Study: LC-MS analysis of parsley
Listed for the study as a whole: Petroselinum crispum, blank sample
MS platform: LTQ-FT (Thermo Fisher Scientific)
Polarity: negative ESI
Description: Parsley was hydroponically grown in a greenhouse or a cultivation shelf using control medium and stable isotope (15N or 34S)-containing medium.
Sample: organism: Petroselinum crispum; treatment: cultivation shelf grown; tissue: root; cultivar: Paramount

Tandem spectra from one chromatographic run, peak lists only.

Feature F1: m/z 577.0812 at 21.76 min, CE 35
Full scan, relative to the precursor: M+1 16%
strong (>30%): 236.9898
medium (5-30%): 193.0167
weak (<5%): 559.5044 515.4064

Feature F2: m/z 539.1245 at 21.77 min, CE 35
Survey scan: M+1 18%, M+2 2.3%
strong (>30%): 496.2516 199.0233 200.0285
medium (5-30%): 332.4070 522.3613 353.0620 406.3411 154.8631 480.1359 410.3707 523.3926 494.0145 155.9478 455.1870

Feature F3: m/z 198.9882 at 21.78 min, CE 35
strong (>30%): 154.9040

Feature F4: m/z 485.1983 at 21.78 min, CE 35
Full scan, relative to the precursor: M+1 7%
strong (>30%): 467.1332 145.0018 339.1781
medium (5-30%): 439.1526 441.0628 397.1792 341.2973
weak (<5%): 468.0672

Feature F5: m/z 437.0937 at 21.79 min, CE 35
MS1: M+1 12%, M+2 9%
strong (>30%): 391.1107 237.0549 361.1537 393.2000 401.1829 418.2247 390.1787
medium (5-30%): 305.1295 333.1161 419.1626 345.2258 409.0074 343.1857 392.2332

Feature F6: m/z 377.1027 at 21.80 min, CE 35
strong (>30%): 339.2176 341.2661
weak (<5%): 215.1192

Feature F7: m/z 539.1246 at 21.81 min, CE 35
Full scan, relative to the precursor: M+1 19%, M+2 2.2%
strong (>30%): 198.8449 496.1071 494.2481 393.9763 522.1331 200.0291
medium (5-30%): 185.8232 346.1500 520.3006 450.2823 407.9932 523.3494 452.4980 456.3531

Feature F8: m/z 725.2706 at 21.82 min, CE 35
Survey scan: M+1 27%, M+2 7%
strong (>30%): 705.3353 383.1379
medium (5-30%): 385.2501 631.0853 545.0706

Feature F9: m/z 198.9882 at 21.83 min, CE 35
strong (>30%): 154.8726

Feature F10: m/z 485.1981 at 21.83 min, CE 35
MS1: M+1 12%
strong (>30%): 145.0275 467.1861
medium (5-30%): 339.2189 439.1767 341.1278 383.4026
weak (<5%): 335.2220

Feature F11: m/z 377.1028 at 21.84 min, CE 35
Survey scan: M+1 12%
strong (>30%): 339.1627
medium (5-30%): 341.1279

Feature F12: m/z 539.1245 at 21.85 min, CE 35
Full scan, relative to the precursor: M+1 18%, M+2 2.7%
strong (>30%): 199.0658
medium (5-30%): 154.9442 389.1880 410.1940 522.4105 446.7217 454.9332 479.3267 173.9045 452.2363 495.0165 501.4212 493.4854 347.3030
